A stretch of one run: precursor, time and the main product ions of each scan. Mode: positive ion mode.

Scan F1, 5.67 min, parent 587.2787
585.3235 : 8%
567.2266 : 8%
564.1781 : 8%
525.2643 : 8%
525.2323 : 10%
513.8328 : 13%
481.2050 : 9%
477.2448 : 7%
464.8440 : 9%
463.1806 : 8%
458.8600 : 11%
439.1881 : 16%
438.2627 : 17%
438.2007 : 32%
438.1956 : 31%
437.1927 : 100%
395.1758 : 13%
386.1952 : 20%
349.1000 : 17%
343.1352 : 14%
333.8605 : 9%
325.1578 : 13%
319.2267 : 14%
293.1397 : 10%
249.1508 : 13%
248.0901 : 13%
244.9403 : 14%
239.1781 : 14%
239.0826 : 13%
226.9619 : 11%
175.1486 : 16%
174.0837 : 17%
173.0755 : 13%
168.0396 : 16%
123.9395 : 13%
107.9637 : 15%

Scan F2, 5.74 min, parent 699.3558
699.3602 : 100%
697.4377 : 10%
589.2081 : 10%
564.2936 : 11%
520.2199 : 11%
516.1154 : 10%
510.1420 : 9%
366.9038 : 10%
333.2112 : 12%
315.1846 : 11%
286.2273 : 11%
285.2260 : 12%
267.2104 : 23%
257.2235 : 11%
255.1053 : 12%
253.1952 : 10%
243.2094 : 11%
227.1576 : 11%
226.9507 : 12%
225.0807 : 10%
203.1503 : 13%
201.1187 : 9%
197.1364 : 14%
187.1506 : 10%
185.1304 : 12%
183.1185 : 11%
163.1461 : 10%
163.0609 : 11%
161.0938 : 10%
159.1217 : 13%
157.0997 : 12%
149.1360 : 18%
147.1159 : 12%
135.0044 : 10%
107.9662 : 13%
86.8890 : 14%

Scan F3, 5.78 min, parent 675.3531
675.3584 : 100%
672.4335 : 5%
636.9937 : 7%
609.3425 : 7%
594.2032 : 5%
589.0575 : 4%
583.2994 : 5%
564.1840 : 5%
532.8643 : 6%
529.3144 : 4%
522.8370 : 5%
513.3091 : 9%
474.8575 : 7%
465.1068 : 7%
451.1816 : 6%
400.8982 : 6%
392.8932 : 8%
368.4297 : 4%
364.8970 : 7%
311.2498 : 6%
285.1908 : 5%
261.1834 : 7%
253.0840 : 5%
243.2214 : 9%
234.1148 : 4%
233.1180 : 9%
215.1034 : 6%
194.1242 : 4%
193.1162 : 7%
151.1525 : 7%
146.0891 : 8%
139.0754 : 7%
119.0871 : 12%
111.0819 : 6%
107.9619 : 7%
68.9102 : 6%

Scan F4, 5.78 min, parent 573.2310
573.2333 : 100%
571.2781 : 6%
548.7946 : 6%
538.3823 : 7%
535.3619 : 8%
523.2239 : 7%
505.1862 : 14%
483.2689 : 8%
475.2305 : 8%
451.1943 : 5%
450.9069 : 7%
435.1983 : 10%
419.8661 : 9%
406.8576 : 8%
366.9490 : 6%
365.2431 : 7%
357.1978 : 9%
335.2117 : 7%
333.2034 : 6%
311.0637 : 7%
300.9643 : 5%
300.9090 : 6%
299.9707 : 9%
285.2311 : 7%
275.0518 : 9%
272.9960 : 5%
270.9971 : 7%
259.2059 : 9%
236.9155 : 10%
222.8852 : 7%
219.0187 : 8%
197.0970 : 7%
182.9755 : 7%
125.0990 : 7%
121.0652 : 6%
100.1112 : 8%

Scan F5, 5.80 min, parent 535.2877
535.2874 : 100%
533.2219 : 9%
532.1929 : 7%
528.6453 : 7%
526.3370 : 6%
505.2659 : 5%
454.6583 : 8%
451.3162 : 7%
447.1823 : 5%
443.9014 : 4%
410.9175 : 7%
402.9484 : 8%
400.9055 : 8%
390.0731 : 8%
387.8828 : 6%
377.1479 : 9%
373.2428 : 7%
351.1521 : 8%
343.1317 : 6%
333.8971 : 8%
333.1992 : 4%
330.9217 : 6%
318.9044 : 7%
316.1701 : 10%
314.7915 : 10%
289.2106 : 8%
278.1826 : 6%
262.9188 : 12%
260.9322 : 9%
259.0773 : 10%
242.1978 : 7%
194.9289 : 6%
132.0992 : 9%
123.0416 : 9%
104.1049 : 7%
91.0579 : 10%

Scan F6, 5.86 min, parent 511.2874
511.2886 : 100%
427.2339 : 11%
413.4307 : 9%
352.2457 : 8%
295.2118 : 8%
277.0784 : 10%
260.2177 : 9%
259.2039 : 39%
242.1978 : 12%
241.1936 : 15%
219.0979 : 9%
191.1456 : 10%
189.1277 : 10%
187.1457 : 11%
177.1323 : 9%
176.1634 : 9%
175.1497 : 19%
175.1103 : 9%
174.1361 : 8%
173.1279 : 16%
171.1153 : 15%
163.1134 : 8%
161.1310 : 16%
149.1371 : 16%
149.0984 : 12%
147.1137 : 18%
135.1175 : 14%
133.0986 : 27%
131.0878 : 14%
130.0735 : 9%
121.1007 : 23%
121.0650 : 9%
119.0838 : 12%
117.0710 : 9%
105.0676 : 14%
91.0579 : 12%

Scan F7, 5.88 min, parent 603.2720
536.2880 : 21%
535.2834 : 23%
535.1769 : 12%
528.2610 : 15%
521.2583 : 13%
520.3091 : 13%
514.2392 : 13%
509.3631 : 18%
503.3011 : 13%
499.2758 : 18%
473.4310 : 13%
467.2761 : 18%
448.0666 : 13%
428.2011 : 13%
426.1650 : 15%
424.8554 : 12%
419.2662 : 12%
418.2684 : 17%
416.2480 : 13%
395.2986 : 16%
376.2528 : 53%
375.2507 : 100%
362.1795 : 12%
351.1857 : 14%
337.2000 : 13%
337.1087 : 13%
333.2122 : 20%
321.1724 : 17%
315.1907 : 16%
304.0341 : 16%
286.9913 : 13%
267.1412 : 15%
263.1649 : 14%
259.0838 : 12%
249.0076 : 12%
231.0026 : 13%

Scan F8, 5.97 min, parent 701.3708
701.3738 : 100%
699.3264 : 11%
697.3278 : 12%
683.2466 : 11%
639.1624 : 11%
627.2409 : 12%
541.3228 : 10%
539.3150 : 12%
498.8626 : 10%
476.8498 : 10%
473.8081 : 10%
449.1333 : 10%
412.1694 : 15%
410.2322 : 13%
402.1979 : 14%
391.0094 : 11%
381.2794 : 10%
381.2523 : 10%
368.9988 : 9%
306.2453 : 10%
288.2335 : 9%
270.9870 : 13%
270.2373 : 9%
269.2202 : 25%
259.2345 : 15%
222.0034 : 13%
209.1562 : 11%
191.0996 : 12%
185.1273 : 14%
163.0593 : 10%
157.1043 : 12%
149.1016 : 17%
143.0856 : 10%
127.0318 : 12%
121.0979 : 15%
107.9742 : 16%

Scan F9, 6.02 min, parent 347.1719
345.2090 : 46%
343.3221 : 23%
338.1569 : 36%
337.1622 : 29%
332.2694 : 27%
331.2624 : 100%
316.9515 : 26%
313.2450 : 24%
305.0575 : 32%
303.2640 : 41%
290.2156 : 24%
275.0503 : 28%
266.1453 : 28%
266.1225 : 36%
264.2336 : 29%
263.1574 : 23%
263.1089 : 30%
245.1420 : 23%
237.0543 : 40%
229.0617 : 33%
228.0564 : 32%
221.0515 : 39%
219.0145 : 27%
214.9076 : 24%
207.2226 : 40%
198.0414 : 24%
173.0263 : 35%
163.1399 : 30%
163.0662 : 26%
161.1303 : 29%
156.0328 : 23%
155.0647 : 27%
133.0841 : 24%
127.0357 : 37%
120.0854 : 26%
119.0800 : 30%

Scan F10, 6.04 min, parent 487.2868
487.2864 : 100%
471.3449 : 9%
441.2334 : 8%
431.2655 : 10%
420.3050 : 8%
399.0697 : 8%
396.2400 : 7%
393.8705 : 6%
387.2237 : 7%
377.1547 : 6%
366.6693 : 6%
357.1888 : 7%
336.8777 : 8%
333.2093 : 6%
327.8976 : 12%
321.8104 : 11%
311.2589 : 11%
310.8414 : 7%
306.1573 : 6%
277.1141 : 7%
264.9462 : 7%
252.1806 : 9%
252.1378 : 9%
239.0976 : 8%
237.2210 : 8%
223.0983 : 8%
220.9394 : 10%
207.0969 : 7%
186.8910 : 7%
185.0401 : 8%
183.0610 : 8%
182.0526 : 10%
179.9187 : 12%
158.9602 : 7%
134.0987 : 9%
107.9656 : 11%

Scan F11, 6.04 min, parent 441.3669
439.2323 : 9%
406.3285 : 24%
405.3560 : 9%
388.3429 : 12%
387.3458 : 10%
377.2629 : 10%
360.3402 : 10%
359.3369 : 9%
352.2635 : 9%
343.3116 : 10%
311.9196 : 11%
309.0965 : 10%
306.2096 : 9%
291.0914 : 10%
266.0487 : 11%
256.0074 : 11%
249.1472 : 10%
232.0477 : 10%
207.0740 : 9%
204.0295 : 11%
189.0138 : 9%
184.0748 : 10%
183.0314 : 9%
179.9988 : 13%
166.1330 : 10%
158.0784 : 11%
157.0988 : 15%
141.0599 : 11%
133.0936 : 9%
120.8808 : 9%
116.0912 : 9%
116.0692 : 46%
115.0851 : 100%
114.0502 : 10%
112.0758 : 11%
97.0726 : 13%

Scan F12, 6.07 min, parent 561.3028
561.2972 : 100%
533.2777 : 11%
514.1225 : 12%
507.2446 : 13%
501.2172 : 11%
499.2675 : 10%
471.2386 : 12%
455.2871 : 11%
447.1871 : 13%
435.1608 : 10%
387.2056 : 10%
381.2175 : 10%
373.2279 : 18%
369.2590 : 11%
366.9070 : 14%
360.1376 : 14%
345.0518 : 14%
340.1048 : 11%
339.2487 : 23%
339.0119 : 13%
335.2116 : 16%
288.9185 : 16%
278.2560 : 12%
273.9174 : 11%
259.0809 : 13%
231.1127 : 10%
229.9584 : 14%
220.9407 : 17%
220.2190 : 15%
177.1219 : 16%
172.1043 : 16%
164.9378 : 13%
145.0182 : 17%
132.1030 : 11%
129.0746 : 17%
104.1043 : 23%

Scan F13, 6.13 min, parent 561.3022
561.3050 : 100%
556.4374 : 2%
554.3643 : 2%
553.3011 : 2%
545.1994 : 2%
490.2619 : 3%
468.8425 : 3%
462.8374 : 2%
429.2099 : 2%
419.2125 : 2%
400.2556 : 2%
399.2522 : 5%
399.2283 : 2%
391.2013 : 2%
386.9068 : 2%
383.2903 : 2%
356.9145 : 2%
355.2171 : 2%
347.6731 : 2%
343.2232 : 2%
315.0594 : 2%
293.0541 : 2%
289.1370 : 5%
259.0833 : 2%
239.1223 : 2%
235.1596 : 2%
231.1060 : 3%
198.0811 : 2%
194.1097 : 2%
187.1415 : 2%
185.0104 : 2%
173.1287 : 2%
173.0788 : 2%
161.0271 : 3%
132.1012 : 2%
107.9677 : 2%

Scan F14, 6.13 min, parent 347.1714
347.1738 : 84%
345.2052 : 31%
338.1722 : 26%
318.1899 : 26%
311.0707 : 61%
297.0435 : 24%
294.9412 : 27%
294.0585 : 50%
293.0550 : 96%
275.1488 : 87%
275.0442 : 25%
271.7174 : 26%
266.1440 : 100%
238.0587 : 25%
237.0575 : 28%
233.0349 : 43%
231.0092 : 25%
228.0595 : 82%
227.0287 : 27%
219.0592 : 35%
219.0141 : 30%
210.0431 : 25%
203.0235 : 25%
195.0814 : 25%
191.0246 : 45%
182.0339 : 24%
173.0109 : 27%
165.0395 : 24%
158.9995 : 44%
156.0358 : 61%
148.0314 : 25%
147.0320 : 56%
137.0231 : 25%
132.0235 : 26%
131.0026 : 45%
127.0385 : 28%

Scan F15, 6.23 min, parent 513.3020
513.3019 : 100%
511.2816 : 2%
510.3775 : 2%
494.3906 : 3%
461.1005 : 2%
441.3463 : 3%
420.2438 : 4%
405.9854 : 3%
399.1771 : 3%
389.1137 : 3%
384.9752 : 3%
367.1344 : 3%
355.1269 : 3%
351.2669 : 4%
348.9321 : 2%
348.8577 : 2%
347.2241 : 3%
345.1948 : 2%
320.9399 : 3%
314.1661 : 2%
291.1899 : 4%
266.1429 : 3%
265.1309 : 3%
262.9189 : 4%
259.0768 : 3%
256.9381 : 3%
244.8652 : 2%
228.8453 : 2%
226.9435 : 3%
225.9193 : 4%
209.0491 : 3%
195.1397 : 2%
192.0080 : 3%
158.9617 : 2%
156.9517 : 3%
129.9847 : 3%

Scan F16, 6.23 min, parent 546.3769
546.3749 : 100%
543.2935 : 5%
540.2336 : 4%
528.3284 : 5%
489.3147 : 5%
486.2721 : 5%
485.2786 : 7%
465.1693 : 4%
443.3071 : 6%
442.2960 : 4%
441.2917 : 13%
417.7954 : 5%
414.8676 : 4%
378.2222 : 5%
363.2324 : 5%
361.3080 : 4%
361.1567 : 5%
314.1696 : 4%
308.0721 : 4%
306.2046 : 7%
305.2074 : 5%
304.2081 : 13%
280.1938 : 4%
277.1804 : 4%
241.2504 : 4%
236.1463 : 6%
235.1320 : 4%
215.9654 : 5%
201.1684 : 6%
197.1186 : 4%
185.0726 : 4%
184.0720 : 30%
160.9815 : 4%
146.9799 : 5%
124.9939 : 4%
104.1038 : 15%

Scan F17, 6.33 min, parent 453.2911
453.2927 : 100%
435.2685 : 14%
409.1449 : 13%
408.2919 : 12%
405.1532 : 14%
400.1095 : 13%
393.2127 : 16%
391.2892 : 11%
391.2262 : 12%
383.1668 : 19%
377.3069 : 14%
367.2714 : 36%
366.3773 : 13%
366.2637 : 35%
360.2660 : 10%
348.2608 : 14%
314.1673 : 12%
301.1299 : 16%
300.9953 : 11%
285.2209 : 13%
284.9891 : 11%
245.0124 : 13%
242.9824 : 16%
232.1881 : 14%
226.9173 : 19%
211.0343 : 13%
198.9734 : 16%
195.0653 : 14%
184.9541 : 18%
159.1114 : 14%
156.0361 : 15%
146.1083 : 12%
128.0309 : 34%
122.0240 : 15%
116.0745 : 14%
112.9972 : 13%

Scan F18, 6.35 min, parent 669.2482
669.2581 : 9%
663.2222 : 8%
650.2017 : 8%
622.2323 : 8%
621.2200 : 8%
616.8229 : 8%
604.3084 : 8%
603.2626 : 14%
602.2670 : 28%
601.2598 : 100%
598.0566 : 8%
580.2800 : 7%
551.6330 : 10%
535.2928 : 8%
518.1150 : 8%
497.1310 : 8%
491.2997 : 7%
468.1548 : 7%
456.2050 : 7%
454.8585 : 9%
441.2393 : 9%
383.0929 : 7%
378.9866 : 8%
367.0901 : 7%
355.1320 : 7%
349.0524 : 7%
347.2253 : 8%
345.0519 : 11%
326.9697 : 7%
318.9512 : 8%
314.2838 : 9%
308.9612 : 7%
306.9635 : 12%
297.1989 : 7%
200.9999 : 7%
175.0831 : 15%

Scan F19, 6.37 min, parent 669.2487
631.8138 : 6%
628.3419 : 6%
621.2053 : 8%
613.2774 : 12%
611.0960 : 11%
608.1870 : 6%
606.0587 : 7%
603.2718 : 27%
602.2645 : 36%
601.2618 : 100%
596.2653 : 9%
595.2646 : 14%
595.2209 : 7%
580.3264 : 8%
536.1758 : 7%
521.1987 : 6%
445.1556 : 8%
438.2374 : 7%
428.1718 : 11%
417.2185 : 7%
400.9091 : 8%
353.8945 : 10%
350.1418 : 8%
347.2230 : 8%
345.2470 : 6%
341.0332 : 9%
323.1618 : 8%
267.9352 : 7%
256.0746 : 6%
226.9467 : 8%
207.1001 : 9%
200.9514 : 11%
199.1105 : 9%
169.0031 : 7%
139.1467 : 8%
95.0839 : 8%

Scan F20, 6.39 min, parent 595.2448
595.2416 : 100%
578.2171 : 8%
577.2305 : 11%
559.2317 : 9%
523.2457 : 8%
497.8081 : 8%
467.1683 : 8%
402.2925 : 11%
388.1837 : 9%
370.2335 : 9%
369.2341 : 17%
361.3836 : 9%
351.2184 : 8%
344.2377 : 8%
340.0521 : 8%
331.2250 : 8%
324.8893 : 13%
320.9969 : 8%
313.0946 : 10%
305.9066 : 9%
301.1530 : 8%
300.9868 : 14%
295.1803 : 8%
283.9641 : 9%
282.9773 : 23%
268.9522 : 9%
264.9619 : 14%
246.9561 : 12%
203.1832 : 8%
201.0016 : 9%
182.9922 : 10%
180.9506 : 8%
134.0895 : 9%
126.9708 : 11%
124.9895 : 8%
107.9614 : 8%

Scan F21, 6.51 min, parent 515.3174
515.3198 : 100%
513.3688 : 4%
513.3029 : 4%
501.1857 : 3%
499.3072 : 3%
497.3125 : 4%
483.3647 : 3%
477.2583 : 3%
477.2148 : 3%
472.5656 : 3%
465.2050 : 3%
459.2873 : 3%
427.1724 : 2%
420.8981 : 3%
411.9795 : 3%
391.2849 : 4%
389.1502 : 4%
385.1325 : 3%
383.1665 : 3%
378.8777 : 4%
374.3165 : 5%
351.2306 : 3%
339.9320 : 4%
338.2682 : 3%
337.2758 : 4%
311.2284 : 3%
259.0775 : 4%
249.2421 : 3%
243.1715 : 4%
237.7554 : 3%
236.1470 : 5%
235.1327 : 5%
203.0505 : 3%
185.0349 : 4%
181.0556 : 5%
147.1155 : 4%

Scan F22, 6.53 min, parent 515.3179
515.3179 : 100%
513.3198 : 2%
513.2882 : 2%
513.2161 : 3%
512.3373 : 3%
496.3061 : 2%
483.3040 : 3%
458.3755 : 2%
450.7126 : 3%
446.8633 : 3%
421.2498 : 2%
411.8103 : 2%
392.8814 : 4%
391.2893 : 2%
389.1428 : 4%
388.2442 : 3%
366.1946 : 4%
365.1975 : 2%
353.2518 : 2%
338.2759 : 3%
333.1998 : 5%
328.8835 : 2%
326.8906 : 2%
323.1663 : 3%
301.1370 : 3%
292.0374 : 3%
263.1976 : 2%
243.9296 : 3%
239.0955 : 2%
203.0514 : 4%
201.1128 : 3%
186.0466 : 4%
185.0598 : 3%
158.9647 : 3%
123.1169 : 4%
107.9660 : 3%

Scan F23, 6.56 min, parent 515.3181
515.3171 : 100%
513.3550 : 20%
507.5860 : 5%
504.5237 : 6%
483.1807 : 12%
463.1723 : 8%
459.2231 : 8%
420.1714 : 8%
415.2578 : 19%
411.0790 : 9%
398.8759 : 9%
372.2784 : 12%
365.0296 : 16%
335.8748 : 11%
332.0486 : 8%
328.1832 : 11%
322.6943 : 7%
318.8742 : 10%
317.2150 : 11%
312.8912 : 15%
309.1637 : 9%
306.9944 : 12%
269.1063 : 10%
266.1468 : 14%
252.1469 : 13%
251.1560 : 13%
243.9510 : 7%
231.1336 : 8%
213.1004 : 13%
173.0793 : 14%
158.9682 : 13%

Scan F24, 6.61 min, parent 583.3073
581.3329 : 11%
537.2864 : 13%
532.3295 : 10%
531.2750 : 19%
516.3195 : 43%
515.3177 : 100%
457.2538 : 9%
453.9149 : 11%
421.2563 : 9%
406.7196 : 13%
398.1003 : 9%
313.1987 : 9%
297.1841 : 12%
296.1762 : 9%
293.0506 : 10%
292.9109 : 11%
284.1487 : 9%
281.0740 : 9%
279.9108 : 9%
275.1530 : 8%
266.2501 : 11%
266.1429 : 12%
265.2456 : 8%
259.0704 : 8%
250.1692 : 9%
247.2409 : 9%
242.9412 : 10%
218.1557 : 10%
215.0276 : 23%
186.0377 : 10%
177.0022 : 9%
173.1365 : 9%
146.1054 : 10%
140.0707 : 9%
121.0993 : 8%
119.0845 : 16%

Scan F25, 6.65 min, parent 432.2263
432.2256 : 100%
430.3647 : 11%
430.3164 : 22%
429.3135 : 28%
429.1187 : 5%
427.4008 : 7%
414.2189 : 8%
412.8834 : 8%
400.2113 : 5%
396.3150 : 9%
396.2453 : 25%
366.8520 : 6%
363.2511 : 10%
363.1866 : 8%
360.4344 : 6%
357.1548 : 7%
315.1685 : 7%
314.9707 : 9%
298.2862 : 9%
297.1530 : 8%
293.0674 : 13%
288.0804 : 8%
286.1582 : 8%
249.1250 : 9%
214.9165 : 9%
214.0858 : 11%
211.0549 : 10%
206.0556 : 10%
200.8945 : 8%
158.9677 : 9%
154.9806 : 11%
148.1160 : 8%
147.0836 : 10%
136.1135 : 6%
112.9941 : 9%
98.9888 : 7%

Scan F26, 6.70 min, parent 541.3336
541.3329 : 100%
539.3207 : 8%
539.2133 : 8%
535.8265 : 7%
534.3073 : 9%
509.2151 : 7%
499.0982 : 9%
485.2085 : 7%
453.2846 : 6%
451.4983 : 11%
451.2827 : 9%
433.2115 : 6%
428.8399 : 10%
406.9817 : 14%
383.1509 : 8%
371.1466 : 7%
343.2130 : 6%
339.2865 : 5%
329.2658 : 5%
300.8811 : 12%
293.1672 : 9%
292.8913 : 8%
283.2243 : 10%
279.1961 : 8%
278.9069 : 6%
269.2305 : 7%
247.0851 : 11%
244.9998 : 9%
229.0417 : 13%
198.9676 : 11%
195.0012 : 12%
191.0995 : 8%
183.0265 : 8%
167.0068 : 7%
158.9682 : 10%

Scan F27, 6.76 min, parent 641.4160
641.4189 : 55%
639.4051 : 100%
550.3590 : 35%
549.3569 : 70%
483.3076 : 13%
470.3305 : 13%
418.8704 : 13%
377.2511 : 20%
355.2249 : 14%
313.2093 : 14%
312.2043 : 19%
289.1934 : 24%
282.1898 : 15%
281.1871 : 16%
277.1931 : 19%
275.1816 : 24%
247.1426 : 16%
237.1573 : 17%
234.1737 : 13%
233.1330 : 16%
225.1594 : 16%
221.1540 : 49%
209.1513 : 19%
209.1315 : 19%
203.1447 : 15%
199.1447 : 20%
183.1151 : 15%
169.0996 : 24%
165.0914 : 24%
163.1123 : 33%
159.1161 : 23%
149.0944 : 33%
145.1122 : 13%
133.1036 : 14%
121.0998 : 31%
107.0855 : 17%

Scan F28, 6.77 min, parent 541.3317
541.3326 : 100%
536.3701 : 1%
517.5609 : 3%
509.4611 : 2%
498.3283 : 2%
466.2219 : 1%
453.8940 : 1%
451.4762 : 2%
451.2098 : 2%
442.4762 : 3%
438.2247 : 1%
437.2337 : 2%
426.7685 : 2%
424.4692 : 2%
405.1120 : 1%
398.0846 : 2%
387.2946 : 2%
380.2890 : 2%
379.2915 : 2%
359.1552 : 2%
340.2396 : 2%
339.1953 : 2%
337.1739 : 1%
301.1360 : 2%
291.1494 : 3%
279.1523 : 2%
248.1212 : 2%
238.9255 : 2%
227.0216 : 2%
219.1771 : 2%
188.9182 : 2%
185.0439 : 2%
184.0696 : 2%
156.9593 : 2%
131.0170 : 2%
128.9476 : 1%

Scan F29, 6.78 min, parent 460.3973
460.3954 : 100%
458.6681 : 3%
453.6566 : 7%
441.3048 : 8%
433.1940 : 10%
413.3815 : 8%
401.3035 : 5%
399.2569 : 8%
392.8683 : 11%
369.1433 : 5%
361.2516 : 10%
359.1628 : 6%
355.1646 : 3%
345.2283 : 7%
339.2492 : 10%
330.2192 : 8%
328.1970 : 6%
277.8636 : 6%
266.7571 : 4%
262.8965 : 8%
244.0314 : 9%
239.0824 : 9%
236.1404 : 5%
222.9885 : 9%
194.9369 : 8%
179.1482 : 8%
173.0816 : 12%
162.1098 : 7%
144.1060 : 11%
143.0639 : 9%
137.1280 : 9%
121.0954 : 9%
113.1297 : 9%

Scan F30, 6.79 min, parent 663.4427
663.4407 : 100%
661.3875 : 8%
645.4332 : 10%
644.9828 : 8%
595.3563 : 8%
561.1732 : 11%
541.1928 : 8%
539.1841 : 10%
421.0072 : 8%
385.2096 : 8%
377.2229 : 12%
376.2147 : 10%
375.2118 : 85%
374.1929 : 8%
358.2068 : 15%
357.2010 : 22%
355.2320 : 8%
355.1907 : 10%
335.1395 : 8%
335.0684 : 7%
321.8891 : 8%
315.0346 : 12%
313.2215 : 7%
312.2221 : 26%
311.2152 : 32%
279.1588 : 9%
276.1642 : 10%
276.1356 : 11%
275.1255 : 32%
273.1496 : 8%
262.9384 : 8%
257.7715 : 8%
207.1360 : 8%
191.0665 : 17%
171.1260 : 8%
158.9628 : 10%

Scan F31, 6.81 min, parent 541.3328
541.3344 : 100%
538.3818 : 4%
538.3356 : 7%
538.1232 : 4%
533.1073 : 3%
514.8399 : 5%
485.1823 : 5%
466.8161 : 2%
437.1889 : 6%
427.1272 : 3%
424.4537 : 8%
409.2372 : 3%
408.2152 : 4%
406.8853 : 4%
399.2856 : 6%
395.4753 : 6%
378.8661 : 3%
358.2552 : 4%
319.0362 : 3%
301.1364 : 7%
296.9002 : 4%
279.1230 : 5%
263.1682 : 7%
244.1874 : 5%
225.9020 : 4%
200.9534 : 6%
186.0518 : 5%
158.9739 : 6%
123.0425 : 9%

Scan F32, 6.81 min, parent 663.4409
663.4403 : 100%
661.4459 : 15%
645.4237 : 13%
605.3299 : 14%
603.2556 : 18%
582.0114 : 15%
520.1641 : 14%
486.1428 : 16%
431.8745 : 14%
421.2371 : 15%
403.9280 : 21%
399.8823 : 13%
398.8937 : 18%
394.2233 : 15%
385.1989 : 18%
377.2177 : 16%
376.2236 : 15%
375.2096 : 20%
373.2054 : 17%
371.1428 : 15%
357.1996 : 42%
355.2217 : 13%
353.1916 : 14%
337.2404 : 18%
333.1849 : 19%
312.2299 : 16%
311.2191 : 13%
306.1513 : 15%
293.2047 : 15%
239.1198 : 15%
219.1392 : 20%
207.1313 : 20%
192.0609 : 15%
191.0665 : 13%
158.9607 : 14%
130.0100 : 15%

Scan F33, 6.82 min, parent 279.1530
277.1945 : 13%
263.2070 : 19%
259.1089 : 13%
246.1413 : 11%
227.0341 : 12%
219.1392 : 11%
201.0025 : 9%
194.9318 : 34%
191.1766 : 10%
191.0198 : 13%
189.0417 : 12%
172.9459 : 12%
161.9810 : 11%
161.1058 : 13%
158.9557 : 8%
150.1874 : 8%
149.0218 : 100%
147.0334 : 21%
139.1164 : 15%
130.9967 : 13%
117.1404 : 8%
107.9659 : 13%

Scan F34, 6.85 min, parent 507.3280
507.3269 : 100%
505.7991 : 5%
505.3242 : 8%
500.2330 : 3%
465.2912 : 10%
445.3624 : 7%
438.7719 : 7%
427.1892 : 7%
423.3026 : 6%
412.4889 : 6%
401.1651 : 6%
393.1771 : 3%
379.2306 : 5%
377.8095 : 8%
376.2599 : 4%
371.1584 : 8%
362.1989 : 7%
360.8858 : 8%
347.1289 : 4%
330.9294 : 7%
327.2864 : 6%
323.2126 : 7%
311.0356 : 6%
305.1703 : 8%
286.9107 : 6%
261.0804 : 6%
233.2142 : 7%
217.1171 : 10%
158.9583 : 9%
155.0953 : 8%
147.0553 : 13%
147.0239 : 10%
133.9771 : 10%
124.9499 : 9%
107.9660 : 7%

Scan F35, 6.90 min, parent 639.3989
639.3980 : 100%
622.3992 : 4%
621.3926 : 9%
548.3550 : 2%
547.3328 : 7%
538.0016 : 3%
532.3478 : 2%
523.0216 : 3%
506.2898 : 3%
502.2140 : 2%
487.3049 : 4%
485.3027 : 16%
467.2925 : 6%
460.8569 : 3%
434.2837 : 2%
383.9099 : 2%
383.2238 : 3%
372.8844 : 3%
362.0196 : 2%
331.1889 : 2%
311.1643 : 2%
303.1976 : 2%
295.2077 : 3%
288.9248 : 3%
286.1955 : 2%
223.1499 : 3%
222.1154 : 3%
216.9170 : 3%
197.1381 : 3%
193.0988 : 3%
172.0854 : 2%
171.1140 : 3%
149.0963 : 3%
129.0718 : 2%
121.0997 : 3%
119.0823 : 3%

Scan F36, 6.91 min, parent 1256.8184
1222.1725 : 3%
1190.2465 : 7%
1189.3608 : 6%
1165.4799 : 4%
1161.1490 : 2%
1157.8420 : 10%
1109.6893 : 7%
1072.8016 : 3%
981.1739 : 6%
879.1663 : 8%
758.8979 : 6%
679.6339 : 4%
657.3947 : 4%
651.1281 : 3%
644.0580 : 4%
643.0482 : 3%
642.4074 : 4%
641.4026 : 7%
640.3969 : 14%
639.5858 : 3%
639.4009 : 100%
638.2828 : 4%
636.3284 : 4%
632.5536 : 3%
628.1116 : 5%
243.9411 : 5%
226.9585 : 9%
158.9692 : 11%

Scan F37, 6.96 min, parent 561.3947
561.3970 : 100%
559.3868 : 15%
523.7886 : 19%
506.3813 : 13%
441.2143 : 13%
416.4679 : 10%
412.8530 : 10%
400.8584 : 12%
381.1944 : 11%
377.2220 : 6%
334.1050 : 5%
327.9097 : 9%
321.9367 : 14%
301.0990 : 8%
288.9249 : 14%
278.9072 : 10%
274.0789 : 16%
250.1639 : 13%
236.1564 : 17%
230.9162 : 16%
200.9463 : 10%
184.0756 : 14%
173.0822 : 14%
165.0879 : 13%
90.9783 : 16%

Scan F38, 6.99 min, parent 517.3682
517.3686 : 100%
515.4136 : 19%
515.3290 : 9%
515.2826 : 6%
514.4037 : 36%
498.3959 : 8%
496.4031 : 8%
486.2130 : 9%
461.2836 : 8%
457.2466 : 6%
447.2921 : 6%
430.8743 : 9%
419.3073 : 5%
392.4235 : 6%
378.2582 : 7%
376.1362 : 6%
358.8959 : 8%
353.2814 : 6%
347.2696 : 8%
344.2130 : 7%
341.1734 : 7%
339.2866 : 6%
338.8871 : 8%
337.8474 : 10%
320.0786 : 7%
243.9418 : 7%
237.1550 : 14%
236.1485 : 32%
232.9193 : 8%
216.0216 : 7%
210.9879 : 6%
206.9630 : 7%
190.0528 : 6%
139.0789 : 7%
121.1001 : 10%
109.0980 : 8%

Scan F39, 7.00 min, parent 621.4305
621.4285 : 34%
605.4164 : 11%
574.7012 : 9%
563.4495 : 10%
557.1181 : 12%
485.3124 : 9%
466.2388 : 12%
465.8088 : 12%
405.1959 : 10%
400.2474 : 12%
386.8831 : 10%
382.8266 : 9%
371.1647 : 10%
361.2589 : 15%
351.2139 : 10%
336.2169 : 10%
335.2214 : 9%
334.2051 : 17%
333.2018 : 100%
331.2215 : 9%
331.1854 : 9%
316.1695 : 9%
312.2220 : 15%
311.2221 : 39%
300.8941 : 11%
288.9258 : 13%
262.9157 : 15%
261.1053 : 10%
246.0438 : 9%
241.0125 : 10%
235.1303 : 11%
233.1131 : 9%
173.0972 : 11%
149.0623 : 10%
119.0823 : 11%
109.0997 : 13%

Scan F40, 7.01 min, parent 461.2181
459.3116 : 20%
443.2759 : 8%
401.2235 : 13%
393.2113 : 9%
361.2703 : 10%
360.1854 : 9%
359.2031 : 13%
359.1786 : 13%
356.2267 : 9%
349.1887 : 9%
345.3908 : 12%
344.1824 : 10%
343.1826 : 9%
342.1752 : 18%
341.1767 : 100%
336.2534 : 11%
331.2107 : 9%
331.1781 : 13%
325.1967 : 8%
324.8954 : 13%
318.8860 : 11%
317.2001 : 9%
309.0475 : 11%
304.8807 : 8%
293.1290 : 10%
278.0625 : 9%
201.0414 : 11%
199.0373 : 15%
194.0763 : 12%
179.0628 : 12%
176.9839 : 12%
171.0349 : 10%
143.0829 : 14%
134.9852 : 14%
112.9942 : 15%
107.0823 : 16%

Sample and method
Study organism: Scleractinia
Mass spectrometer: maXis
Preparation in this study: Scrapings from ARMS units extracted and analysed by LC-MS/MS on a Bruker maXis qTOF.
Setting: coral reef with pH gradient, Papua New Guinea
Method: maXis qTOF LC-MS
Material: ARMS unit scrapings
Study: Papua New Guinea pH gradient ARMS
Accession: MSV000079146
